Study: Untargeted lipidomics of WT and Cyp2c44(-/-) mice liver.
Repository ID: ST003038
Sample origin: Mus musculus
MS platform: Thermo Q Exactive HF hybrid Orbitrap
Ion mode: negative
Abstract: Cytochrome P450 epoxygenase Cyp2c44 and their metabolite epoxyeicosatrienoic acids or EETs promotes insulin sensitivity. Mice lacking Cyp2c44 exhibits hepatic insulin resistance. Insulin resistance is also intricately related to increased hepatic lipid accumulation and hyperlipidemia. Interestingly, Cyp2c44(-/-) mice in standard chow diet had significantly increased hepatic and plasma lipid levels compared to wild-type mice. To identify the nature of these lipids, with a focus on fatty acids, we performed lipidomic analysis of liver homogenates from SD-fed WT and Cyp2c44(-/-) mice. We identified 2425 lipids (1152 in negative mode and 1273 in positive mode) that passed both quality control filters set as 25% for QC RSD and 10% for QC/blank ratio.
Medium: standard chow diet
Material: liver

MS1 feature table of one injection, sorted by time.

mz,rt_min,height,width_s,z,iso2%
405.3017,9.13,5.9e5,9,1,-
840.6591,9.13,5.0e5,4,1,-
706.6017,9.13,4.2e5,4,-,-
845.7967,9.13,4.2e5,8,1,-
577.5571,9.13,3.9e5,4,-,-
465.4682,9.13,3.6e5,4,-,-
847.7749,9.13,3.3e5,11,1,-
785.7413,9.13,3.2e5,3,-,-
591.5726,9.13,2.9e5,5,-,-
761.7376,9.13,2.5e5,5,-,-
832.7853,9.13,2.4e5,22,-,-
903.8429,9.13,2.2e5,11,-,-
887.8059,9.13,2.2e5,6,-,-
810.6043,9.13,2.0e5,5,-,-
563.5411,9.13,2.0e5,10,-,-
877.7848,9.13,1.9e5,11,-,-
1013.7323,9.13,1.9e5,5,-,-
947.7238,9.13,1.8e5,5,-,-
945.8486,9.13,1.7e5,10,-,-
763.6099,9.13,1.7e5,6,-,-
901.8234,9.13,1.7e5,9,-,-
687.6670,9.13,1.6e5,5,-,-
847.8157,9.13,1.6e5,6,-,-
231.9318,9.13,1.6e5,6,-,-
873.7882,9.13,1.6e5,10,-,-
919.8354,9.13,1.5e5,6,-,-
947.8658,9.13,1.5e5,6,-,-
694.5999,9.13,1.4e5,10,-,-
593.5520,9.13,1.4e5,6,-,-
283.1919,9.13,1.4e5,34,-,-
873.8342,9.13,1.3e5,6,-,-
273.0983,9.13,1.0e5,28,-,-
245.1030,9.13,1.0e5,7,-,-
811.5330,9.13,9.5e4,6,-,-
814.6425,9.14,1.2e6,4,1,-
848.6161,9.14,1.1e6,5,-,-
1055.7336,9.14,8.7e5,4,1,33
775.7550,9.14,7.6e5,4,1,-
726.6269,9.14,7.5e5,6,1,23
764.5226,9.14,7.4e5,9,1,-
1081.7472,9.14,5.9e5,5,1,-
738.5091,9.14,5.8e5,9,1,-
870.6222,9.14,5.1e5,3,-,-
680.5828,9.14,4.6e5,6,1,-
788.5208,9.14,4.3e5,10,1,-
974.7235,9.14,4.0e5,4,-,-
1084.7614,9.14,3.5e5,4,-,-
714.5091,9.14,3.1e5,9,1,-
740.5227,9.14,2.6e5,17,-,-
755.6089,9.14,2.6e5,4,-,-
1031.7328,9.14,2.0e5,5,1,-
750.5832,9.14,1.8e5,4,-,-
231.0875,9.14,9.6e4,7,-,-
797.6528,9.16,1.1e6,5,1,-
925.6643,9.16,7.6e5,4,1,-
214.4198,9.16,7.5e5,5,-,-
847.6489,9.16,5.4e5,5,1,-
214.4265,9.16,5.2e5,5,-,-
214.6705,9.16,4.0e5,5,-,-
214.6772,9.16,2.6e5,5,-,-
863.6882,9.18,7.8e5,5,1,-
844.6089,9.18,7.5e5,5,-,-
824.6197,9.18,5.7e5,6,-,-
700.6123,9.18,3.4e5,5,1,-
726.5836,9.18,2.0e5,6,-,-
493.4997,9.18,1.7e5,6,-,-
207.9160,9.22,8.9e5,5,2,-
821.6328,9.22,7.4e5,5,1,34
746.5716,9.22,7.4e5,5,1,-
899.6469,9.22,6.9e5,6,-,-
207.9224,9.22,6.4e5,6,2,-
837.6509,9.22,5.6e5,9,-,-
208.1667,9.22,4.6e5,5,-,-
208.1730,9.22,3.2e5,5,-,-
836.6822,9.22,1.0e5,7,-,-
787.7569,9.24,6.2e5,5,1,-
732.5773,9.24,4.9e5,6,1,-
1453.2665,9.24,3.8e5,6,-,-
618.5808,9.24,3.5e5,5,-,-
681.5777,9.24,3.3e5,5,-,-
626.5755,9.24,1.8e5,5,-,-
777.7678,9.24,1.5e5,6,-,-
592.5726,9.24,1.4e5,10,-,-
1052.7702,9.26,1.4e6,6,1,-
654.5610,9.26,9.8e5,6,1,29
628.5443,9.26,6.3e5,5,-,-
1076.7687,9.26,3.2e5,7,1,-
850.5617,9.26,3.1e5,9,-,-
805.5817,9.26,2.9e5,9,-,-
670.5994,9.26,2.8e5,5,-,-
740.6433,9.26,2.4e5,6,-,-
706.5636,9.26,2.4e5,6,-,-
878.5922,9.26,1.6e5,20,1,-
819.7832,9.26,1.4e5,11,-,-
1008.7423,9.26,1.2e5,7,-,-
1465.9716,9.26,1.0e5,12,-,-
786.6029,9.28,7.3e5,6,1,-
820.6464,9.28,7.1e5,5,-,-
1057.7481,9.28,2.8e5,5,1,37
874.6380,9.28,2.8e5,7,-,-
875.6894,9.28,2.0e5,8,-,-
812.6195,9.28,1.6e5,6,-,-
714.6263,9.28,1.0e5,7,-,-
785.6490,9.30,1.1e6,6,1,-
1002.7534,9.30,1.0e6,7,1,-
913.6642,9.30,8.2e5,5,-,-
211.4200,9.30,7.6e5,6,-,-
835.6479,9.30,7.3e5,5,1,-
976.7394,9.30,6.6e5,5,1,-
763.7170,9.30,5.5e5,6,1,-
211.4265,9.30,4.7e5,6,-,-
715.6979,9.30,4.6e5,7,1,-
211.6707,9.30,4.0e5,5,-,-
938.6880,9.30,4.0e5,5,-,-
689.6815,9.30,4.0e5,8,-,-
211.6772,9.30,2.5e5,6,-,-
1083.7635,9.30,2.3e5,5,-,-
686.5771,9.30,1.7e5,5,-,-
756.5919,9.32,1.3e6,6,1,-
761.7400,9.32,1.3e6,6,1,-
668.5772,9.32,1.2e6,4,-,-
708.6156,9.32,1.1e6,6,-,-
704.6207,9.32,6.7e5,4,-,-
1018.7437,9.32,6.5e5,4,-,-
804.5777,9.32,5.0e5,9,-,-
1479.2835,9.32,4.9e5,3,1,-
703.6969,9.32,4.8e5,9,1,20
782.6083,9.32,3.9e5,7,-,-
874.6982,9.32,3.8e5,8,-,-
808.6231,9.32,2.3e5,8,-,-
801.7715,9.32,2.1e5,12,-,-
827.5656,9.32,1.3e5,16,-,-
817.8034,9.34,1.5e6,6,1,14
872.6391,9.34,1.4e6,3,-,-
914.6869,9.34,1.3e6,3,1,13
758.6037,9.34,1.2e6,5,1,-
885.7079,9.34,1.2e6,5,1,-
733.7434,9.34,1.0e6,5,1,-
757.6244,9.34,9.7e5,5,-,-
696.6176,9.34,9.2e5,3,1,-
815.7875,9.34,8.5e5,7,1,-
669.5804,9.34,8.4e5,5,-,-
978.7543,9.34,7.1e5,5,1,-
593.5887,9.34,6.7e5,5,1,-
826.6348,9.34,6.5e5,5,1,-
862.6566,9.34,6.3e5,4,1,-
873.8288,9.34,5.2e5,6,1,-
732.5915,9.34,4.7e5,3,-,-
632.5946,9.34,4.6e5,5,-,-
1312.2112,9.34,4.0e5,3,-,-
889.8186,9.34,3.5e5,6,1,-
984.7433,9.34,3.3e5,5,1,-
903.8393,9.34,3.3e5,6,1,-
891.7182,9.34,3.0e5,6,1,-
803.7512,9.34,2.7e5,6,-,-
945.8896,9.34,2.6e5,5,1,-
1010.7578,9.34,2.6e5,10,1,-
913.8600,9.34,2.5e5,5,1,-
777.7330,9.34,2.3e5,6,-,-
871.8117,9.34,2.2e5,5,-,-
919.8318,9.34,2.1e5,9,-,-
754.6579,9.34,2.1e5,5,-,-
1150.8058,9.34,2.1e5,5,-,-
579.5728,9.34,2.0e5,8,-,-
831.5995,9.34,2.0e5,7,-,-
784.6254,9.34,1.9e5,5,-,-
507.5150,9.34,1.8e5,7,-,-
932.8732,9.34,1.8e5,5,-,-
961.8824,9.34,1.8e5,7,-,-
943.8714,9.34,1.7e5,11,-,-
259.1187,9.34,1.7e5,10,-,-
633.6204,9.34,1.7e5,6,-,-
729.7132,9.34,1.6e5,9,-,-
901.8980,9.34,1.5e5,6,-,-
917.8539,9.34,1.5e5,14,-,-
959.8621,9.34,1.4e5,7,-,-
804.7908,9.34,1.4e5,5,-,-
746.7128,9.34,1.3e5,7,-,-
987.8925,9.34,1.3e5,7,1,-
239.0599,9.34,1.2e5,20,-,-
313.0793,9.34,1.2e5,17,-,-
759.7233,9.34,1.2e5,6,-,-
971.9009,9.34,1.1e5,5,-,-
947.8630,9.34,1.0e5,8,-,-
820.7871,9.34,9.6e4,9,-,-
930.8579,9.34,9.4e4,6,-,-
800.6186,9.35,1.5e6,5,1,-
833.7971,9.35,6.7e5,5,1,-
847.8134,9.35,6.4e5,6,1,-
607.6047,9.35,5.8e5,11,1,-
861.8274,9.35,4.8e5,3,1,-
1467.2844,9.35,2.9e5,7,-,-
843.8190,9.35,2.5e5,13,-,-
1036.7692,9.35,1.2e5,6,-,-
810.5295,9.35,1.0e5,12,-,-
799.6669,9.37,1.4e6,6,1,-
1054.7857,9.37,9.1e5,6,1,29
214.9303,9.37,8.3e5,6,-,-
849.6632,9.37,7.4e5,6,1,39
927.6796,9.37,7.1e5,6,1,-
